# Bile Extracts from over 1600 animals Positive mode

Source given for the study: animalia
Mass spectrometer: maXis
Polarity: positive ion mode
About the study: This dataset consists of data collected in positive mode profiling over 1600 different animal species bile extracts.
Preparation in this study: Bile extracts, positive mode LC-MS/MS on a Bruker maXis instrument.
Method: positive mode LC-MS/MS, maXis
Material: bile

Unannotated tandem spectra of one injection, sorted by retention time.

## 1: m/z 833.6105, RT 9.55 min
158.9616 (79), 184.0717 (13), 200.9550 (9), 226.9529 (179), 283.2606 (14), 284.2621 (7), 294.9352 (12), 560.4957 (21), 561.5012 (14), 831.5497 (8), 831.6130 (12), 833.6100 (999)

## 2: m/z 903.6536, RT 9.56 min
158.9668 (81), 216.9256 (7), 226.9500 (178), 227.9508 (7), 294.9342 (12), 309.2798 (15), 310.2910 (14), 362.9227 (24), 430.9133 (21), 472.9013 (7), 498.8932 (10), 563.5117 (9), 846.6204 (11), 900.6589 (15), 901.6682 (62), 903.6545 (999)

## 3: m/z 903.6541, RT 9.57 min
158.9685 (44), 226.9519 (195), 227.9470 (10), 294.9370 (16), 309.2843 (12), 310.2829 (10), 362.9174 (9), 430.9084 (17), 562.5081 (13), 566.8867 (9), 833.6305 (8), 900.6528 (17), 901.5829 (16), 901.6749 (62), 903.6523 (999)

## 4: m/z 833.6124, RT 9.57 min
158.9639 (98), 200.9492 (20), 216.9227 (17), 218.9177 (18), 226.9501 (226), 284.2540 (12), 294.9335 (11), 326.8801 (10), 421.9016 (11), 560.4756 (17), 562.5112 (20), 563.5087 (11), 833.6096 (999)

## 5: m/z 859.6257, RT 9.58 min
200.9387 (10), 200.9587 (7), 216.9368 (9), 226.9491 (33), 309.2763 (17), 310.2761 (11), 352.8961 (10), 542.4877 (13), 666.4778 (22), 667.4866 (11), 725.4651 (7), 725.5504 (29), 726.5603 (19), 794.6165 (29), 795.5987 (10), 857.2082 (10), 857.5842 (16), 859.6264 (999)

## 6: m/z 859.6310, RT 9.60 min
158.9657 (7), 216.9261 (13), 226.9545 (35), 270.9897 (8), 310.2677 (6), 310.2861 (7), 352.8931 (8), 542.4928 (17), 543.4877 (7), 666.4870 (18), 719.5599 (6), 725.5723 (15), 794.6071 (26), 795.5464 (7), 795.5999 (8), 857.1913 (6), 857.6151 (9), 859.6299 (999)

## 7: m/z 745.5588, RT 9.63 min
107.9691 (8), 135.0037 (9), 158.9666 (6), 200.9525 (78), 216.9143 (11), 226.9519 (18), 270.9765 (15), 284.2661 (6), 336.8753 (7), 336.9339 (16), 489.3097 (6), 574.4857 (8), 574.5394 (6), 673.6324 (12), 674.6495 (6), 743.4673 (6), 743.5497 (8), 745.5594 (999)

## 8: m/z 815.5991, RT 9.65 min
146.9825 (13), 184.0740 (10), 200.9516 (18), 216.9202 (19), 226.9515 (28), 270.9726 (16), 309.2625 (5), 310.2722 (7), 336.9246 (6), 628.5042 (7), 811.5987 (8), 813.5592 (7), 815.5991 (999)

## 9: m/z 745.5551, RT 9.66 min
134.0206 (7), 135.0065 (12), 158.9696 (9), 200.9497 (83), 211.0222 (6), 226.9465 (32), 270.9718 (22), 336.9233 (24), 404.9068 (10), 406.9066 (8), 439.3129 (7), 619.4040 (7), 673.5857 (12), 674.6178 (8), 742.4977 (8), 743.5463 (10), 743.7087 (7), 745.5549 (999)

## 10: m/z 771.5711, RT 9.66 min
158.9655 (20), 184.0658 (7), 200.9567 (8), 216.9185 (9), 226.9519 (96), 294.9422 (9), 309.2722 (5), 362.9300 (14), 645.4111 (5), 702.6365 (6), 769.5269 (10), 769.5679 (11), 771.5708 (999)

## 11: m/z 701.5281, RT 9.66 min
158.9662 (33), 184.0723 (315), 185.0716 (29), 200.9452 (17), 226.9514 (185), 362.9112 (13), 362.9367 (15), 562.5197 (27), 574.5391 (15), 701.5291 (999)

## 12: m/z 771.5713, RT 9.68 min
158.9663 (7), 184.0754 (9), 216.9140 (6), 226.9511 (84), 294.9302 (5), 309.2871 (6), 362.9237 (14), 498.8866 (6), 769.5591 (6), 771.5696 (999)

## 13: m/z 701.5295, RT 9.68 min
158.9649 (42), 184.0737 (264), 200.9502 (17), 226.9524 (189), 362.9227 (17), 562.5023 (20), 563.5005 (12), 701.5289 (999)

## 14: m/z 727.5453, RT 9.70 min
146.9813 (14), 158.9680 (7), 190.9328 (6), 200.9554 (9), 216.9251 (14), 218.9190 (6), 226.9556 (27), 542.4916 (86), 543.4877 (30), 544.4923 (10), 666.3970 (10), 666.4853 (46), 667.4750 (18), 685.4186 (17), 686.4337 (16), 725.4296 (7), 725.5335 (32), 727.5442 (999)

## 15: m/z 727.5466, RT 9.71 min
146.9843 (17), 158.9654 (6), 184.0707 (7), 200.9552 (12), 216.9244 (8), 218.9193 (7), 226.9479 (20), 542.4891 (57), 543.4899 (21), 544.4898 (8), 666.4796 (40), 667.4833 (7), 685.3149 (8), 685.4321 (19), 686.4434 (9), 725.4463 (7), 725.5475 (28), 727.5460 (999)

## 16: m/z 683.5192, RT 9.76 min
107.9611 (5), 135.0066 (7), 158.9597 (24), 200.9507 (12), 216.9201 (25), 218.9222 (9), 226.9504 (23), 309.2786 (6), 352.9350 (5), 435.3058 (8), 558.3728 (5), 681.4266 (10), 681.5155 (14), 683.5186 (999)

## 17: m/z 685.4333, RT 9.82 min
683.5223 (96), 685.4324 (999)

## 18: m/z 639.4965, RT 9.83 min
158.9697 (61), 200.9513 (96), 216.9234 (90), 226.9502 (90), 243.9373 (35), 283.2672 (83), 311.2874 (59), 312.2929 (74), 639.4899 (999)

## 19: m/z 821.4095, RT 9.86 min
216.9222 (51), 226.9547 (60), 685.4306 (999), 686.4260 (374), 687.4431 (121)

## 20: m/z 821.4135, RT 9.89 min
158.9651 (91), 184.0770 (74), 200.9535 (99), 216.9182 (50), 218.9098 (60), 226.9286 (82), 226.9544 (91), 336.9190 (49), 352.9016 (83), 354.9263 (47), 638.5959 (45), 685.4324 (999), 686.3041 (63), 686.3498 (43), 686.4337 (384), 687.4511 (84), 818.5803 (53), 818.6381 (66)

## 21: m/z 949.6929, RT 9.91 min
146.9826 (53), 200.9355 (47), 200.9583 (40), 216.9247 (86), 218.9260 (34), 226.9542 (103), 270.9673 (55), 336.9239 (80), 430.8940 (32), 472.9088 (36), 627.5261 (32), 628.5634 (34), 751.4819 (34), 810.5375 (41), 810.5997 (76), 811.5816 (78), 811.6169 (78), 949.6924 (999)

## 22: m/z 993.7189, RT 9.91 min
158.9650 (240), 216.9219 (42), 226.8960 (75), 226.9504 (999), 270.9664 (41), 294.9383 (140), 362.8948 (81), 362.9273 (138), 588.5355 (62), 589.5429 (48), 685.4391 (55), 725.5533 (47), 993.7281 (625)

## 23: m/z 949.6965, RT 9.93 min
146.9794 (47), 158.9636 (39), 200.9477 (69), 216.9180 (74), 226.9534 (105), 270.9860 (47), 336.9175 (41), 474.9433 (50), 588.5240 (40), 589.5363 (40), 627.5249 (37), 628.5319 (51), 751.5227 (57), 752.5336 (62), 810.6005 (76), 811.5869 (49), 811.6185 (56), 949.6932 (999)

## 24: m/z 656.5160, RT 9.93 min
158.9647 (41), 200.9480 (47), 226.9563 (80), 588.3502 (44), 588.5297 (999), 589.4514 (73), 589.5347 (420), 590.5331 (135)

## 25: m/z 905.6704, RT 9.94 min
134.0235 (22), 158.9643 (39), 226.9508 (281), 270.9729 (21), 294.9397 (23), 362.8680 (19), 362.9225 (83), 430.9177 (73), 498.9087 (21), 589.5457 (24), 685.4319 (45), 835.6437 (21), 840.6584 (46), 841.6566 (29), 901.6497 (22), 902.6665 (50), 903.6886 (29), 905.6726 (999)

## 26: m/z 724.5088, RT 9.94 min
588.5272 (200), 589.5316 (97), 685.4341 (999), 686.4380 (328), 687.4406 (60)

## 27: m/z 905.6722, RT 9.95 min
158.9676 (21), 226.9525 (313), 242.2865 (20), 270.9735 (29), 294.9411 (29), 312.2936 (21), 362.8661 (23), 362.9220 (65), 430.9139 (66), 498.8702 (22), 498.9080 (28), 685.4478 (20), 834.6324 (22), 840.5988 (19), 840.6587 (38), 902.6548 (41), 903.6850 (22), 905.6689 (999)

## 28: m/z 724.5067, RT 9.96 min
542.4890 (89), 588.5342 (211), 589.5439 (71), 666.4700 (57), 667.4917 (41), 685.4362 (999), 686.4388 (388), 687.4518 (48), 721.5797 (42)

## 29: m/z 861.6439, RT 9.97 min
158.9647 (150), 198.1272 (45), 209.1199 (23), 216.9239 (38), 218.9213 (19), 226.9505 (468), 352.9009 (27), 396.8958 (23), 420.8637 (21), 542.4871 (49), 588.5332 (86), 666.4841 (45), 722.5685 (20), 725.5758 (28), 726.5309 (25), 859.5507 (55), 859.6238 (24), 861.6460 (999)

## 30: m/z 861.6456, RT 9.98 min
146.9802 (16), 158.9676 (71), 184.8918 (18), 198.1280 (36), 200.9495 (42), 216.9245 (24), 218.9236 (27), 226.9517 (237), 543.4968 (21), 588.5253 (36), 589.5226 (32), 666.4805 (22), 667.4788 (31), 721.5870 (19), 725.5611 (28), 859.5518 (28), 859.6284 (33), 861.6456 (999)

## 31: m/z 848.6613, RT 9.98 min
146.9816 (22), 158.9686 (37), 200.9540 (17), 216.9243 (94), 218.9271 (14), 226.9521 (89), 232.9082 (16), 284.9094 (14), 342.8658 (18), 474.9142 (13), 484.3226 (21), 542.4547 (16), 588.5190 (25), 721.5781 (14), 723.4872 (20), 778.5258 (14), 844.7013 (16), 848.6605 (999)

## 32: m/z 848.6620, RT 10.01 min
146.9848 (21), 185.1196 (8), 200.9413 (15), 200.9585 (19), 203.0600 (8), 216.9219 (20), 218.9214 (10), 226.9254 (11), 226.9534 (28), 270.9791 (11), 334.8960 (8), 342.8888 (8), 420.8870 (10), 588.5568 (15), 666.5044 (10), 723.5120 (9), 846.6483 (12), 848.6591 (999)

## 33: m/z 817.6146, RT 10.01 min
134.9980 (14), 158.9619 (27), 200.9554 (21), 216.9244 (40), 226.9560 (65), 270.9797 (46), 311.2815 (15), 352.8888 (14), 359.0487 (13), 362.9150 (19), 420.8784 (20), 588.5355 (16), 685.4028 (22), 686.4471 (16), 815.4404 (25), 815.5022 (25), 815.6040 (31), 817.6183 (999)

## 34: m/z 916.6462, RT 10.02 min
158.9654 (55), 216.9302 (56), 226.9522 (86), 848.4875 (61), 848.6606 (999), 849.5307 (65), 849.6611 (749), 850.5732 (47), 850.6721 (233), 851.6752 (106), 870.6555 (51), 871.6627 (42)

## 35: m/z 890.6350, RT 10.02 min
226.9446 (41), 822.4677 (51), 822.6432 (999), 823.6481 (421), 824.6595 (135), 825.6573 (41), 844.6112 (42), 888.6672 (60)

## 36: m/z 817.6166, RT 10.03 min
153.1322 (10), 158.9623 (12), 216.9207 (10), 218.9096 (10), 226.9525 (52), 270.9835 (20), 311.2927 (21), 312.2890 (17), 338.2337 (10), 362.9178 (11), 406.9288 (11), 410.8503 (17), 685.4364 (12), 737.5826 (9), 784.7780 (10), 815.5082 (39), 815.6052 (21), 817.6160 (999)

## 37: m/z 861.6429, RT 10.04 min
158.9615 (45), 181.1082 (14), 198.1335 (20), 216.9238 (31), 218.9250 (16), 226.9482 (195), 311.3007 (15), 377.2249 (14), 542.4996 (26), 589.5350 (18), 666.4891 (32), 667.4741 (19), 721.5692 (15), 725.5595 (41), 726.5641 (43), 861.6437 (999)

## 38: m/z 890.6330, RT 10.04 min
822.4681 (56), 822.6417 (999), 823.6460 (593), 824.6464 (175), 888.6431 (55)

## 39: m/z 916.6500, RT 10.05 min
226.9496 (54), 848.4176 (43), 848.6603 (999), 849.5124 (41), 849.6553 (523), 850.5941 (60), 850.6643 (187), 851.6761 (51)

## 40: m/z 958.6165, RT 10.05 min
226.9503 (66), 822.6454 (999), 823.6502 (580), 824.6147 (109), 824.6569 (183), 825.6694 (41)

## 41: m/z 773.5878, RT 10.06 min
125.1319 (14), 158.9658 (34), 184.0578 (32), 184.0762 (32), 200.9442 (19), 206.9027 (16), 226.9497 (99), 294.9318 (17), 311.2999 (19), 312.3039 (18), 362.9156 (20), 367.9554 (16), 430.9152 (15), 771.2781 (13), 771.4476 (27), 771.4957 (61), 771.6004 (40), 773.5884 (999)

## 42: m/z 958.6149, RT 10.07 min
822.6439 (999), 823.4676 (53), 823.6446 (484), 824.6522 (124)

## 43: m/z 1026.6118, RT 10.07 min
216.9192 (43), 226.9552 (104), 822.4651 (80), 822.6397 (999), 823.6428 (540), 824.6492 (163), 844.6195 (206), 845.6217 (111), 846.6312 (41)

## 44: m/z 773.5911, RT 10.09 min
158.9687 (19), 184.0712 (17), 200.9529 (19), 226.8920 (8), 226.9510 (99), 294.9496 (12), 362.9293 (38), 430.9300 (10), 439.3076 (8), 498.8921 (13), 568.3611 (8), 771.4792 (43), 771.6011 (15), 773.5909 (999)

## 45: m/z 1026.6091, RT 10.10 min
226.9586 (98), 822.4003 (45), 822.6468 (999), 823.5065 (46), 823.6490 (550), 824.6463 (145), 825.6628 (51), 844.6285 (236), 845.6104 (65)

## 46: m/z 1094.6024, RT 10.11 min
226.9419 (83), 294.9456 (41), 773.1807 (53), 810.5824 (46), 822.4375 (51), 822.4943 (76), 822.6444 (999), 823.6431 (500), 824.5727 (43), 824.6400 (189), 825.6470 (43), 844.5309 (93), 844.6306 (189), 845.6304 (182), 846.5812 (51), 846.6267 (48), 912.6293 (49), 968.7011 (51)

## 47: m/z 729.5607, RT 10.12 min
184.0670 (27), 226.9421 (16), 542.4845 (25), 543.4458 (15), 543.4905 (29), 658.5829 (33), 659.5662 (20), 667.4509 (21), 673.6295 (17), 685.2908 (17), 685.4421 (269), 686.4353 (158), 687.4468 (41), 688.4429 (15), 727.4464 (62), 727.5610 (30), 727.9432 (15), 729.5660 (999)

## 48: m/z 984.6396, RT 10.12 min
158.9712 (65), 216.9258 (70), 218.8969 (52), 226.9566 (90), 336.9279 (56), 420.7953 (49), 822.6718 (57), 846.6004 (44), 848.3951 (50), 848.6650 (999), 849.6617 (441), 850.6157 (95), 850.6769 (140)

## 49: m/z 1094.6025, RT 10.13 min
158.9640 (53), 216.9201 (56), 226.9541 (176), 430.8972 (54), 513.3265 (45), 822.4143 (47), 822.4972 (77), 822.6431 (999), 823.4659 (55), 823.5696 (73), 823.6507 (410), 824.6106 (102), 844.5755 (134), 844.6303 (353), 845.5656 (42), 845.6383 (124), 846.6407 (53), 912.6492 (47)

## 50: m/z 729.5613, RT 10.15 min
184.0735 (14), 542.4934 (18), 543.4965 (25), 591.5427 (10), 658.5529 (17), 659.5880 (14), 660.6031 (15), 667.4930 (11), 685.4334 (140), 686.3168 (13), 686.4324 (101), 687.4209 (20), 687.4602 (22), 726.5341 (12), 727.3817 (22), 727.4643 (58), 727.5579 (16), 729.5643 (999)

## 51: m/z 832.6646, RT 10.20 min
158.9644 (59), 175.0311 (31), 184.0784 (33), 199.9954 (31), 200.9424 (47), 216.9259 (71), 218.9171 (51), 226.9477 (257), 282.2811 (64), 283.2348 (33), 352.8850 (30), 414.3640 (28), 472.9640 (28), 551.2531 (32), 632.5614 (42), 830.6882 (36), 832.6584 (999)

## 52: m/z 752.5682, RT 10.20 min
158.9614 (47), 216.9225 (64), 226.9593 (67), 684.4530 (52), 684.5886 (999), 685.4226 (50), 685.4816 (72), 685.5997 (448), 686.5990 (281), 687.6074 (44), 706.5812 (46), 711.3889 (95)

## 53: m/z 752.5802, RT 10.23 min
107.9662 (43), 158.9708 (41), 200.9543 (64), 216.9232 (47), 226.9539 (149), 336.9090 (43), 346.8896 (43), 683.4323 (57), 684.5903 (999), 685.4313 (49), 685.5375 (165), 685.5882 (439), 686.5822 (269), 687.5899 (58), 709.4343 (43)

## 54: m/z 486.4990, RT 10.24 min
158.9684 (150), 216.9281 (64), 486.4998 (999)

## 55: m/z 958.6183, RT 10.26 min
158.9624 (178), 216.9146 (52), 226.9521 (546), 294.9396 (91), 430.9186 (69), 684.5856 (99), 685.5802 (61), 686.5950 (55), 822.4562 (59), 822.6429 (999), 823.5206 (58), 823.6556 (443), 824.6163 (112)

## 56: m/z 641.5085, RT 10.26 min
158.9651 (103), 176.0650 (103), 200.9313 (61), 200.9555 (194), 202.0831 (70), 216.9269 (50), 226.9518 (77), 264.2673 (69), 283.2210 (60), 283.2571 (90), 311.2834 (50), 329.2251 (54), 639.2960 (88), 639.4065 (459), 639.4874 (102), 641.5065 (999)

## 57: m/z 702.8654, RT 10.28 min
158.9649 (253), 184.0735 (779), 226.9517 (999), 294.9368 (57), 362.9375 (82), 632.5475 (66), 633.5494 (44)

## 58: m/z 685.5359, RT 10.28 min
167.0534 (184), 216.9263 (94), 225.0428 (399), 226.9538 (84), 239.0942 (384), 240.0966 (130), 285.0088 (162), 299.0594 (140), 355.0667 (267), 356.0770 (96), 357.0703 (119), 359.0264 (663), 360.0262 (233), 361.0216 (132), 429.0843 (211), 431.0805 (132), 683.4374 (158), 685.5340 (999)

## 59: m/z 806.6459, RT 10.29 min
135.0030 (92), 146.9809 (519), 158.9656 (131), 176.0650 (64), 200.9535 (101), 226.9500 (426), 260.9291 (63), 264.2703 (101), 270.9707 (102), 362.9253 (73), 605.5446 (80), 625.4851 (63), 626.5084 (75), 627.5236 (139), 628.5456 (65), 749.5162 (103), 751.5405 (146), 806.6378 (999)

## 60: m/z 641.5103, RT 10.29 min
123.0444 (44), 162.0462 (33), 176.0798 (38), 189.1793 (40), 200.9526 (86), 226.9590 (43), 299.1299 (34), 302.9630 (38), 311.2931 (54), 312.2948 (33), 335.3111 (41), 437.1771 (33), 555.3585 (45), 638.6036 (35), 639.2921 (34), 639.3282 (48), 639.4058 (369), 641.5082 (999)
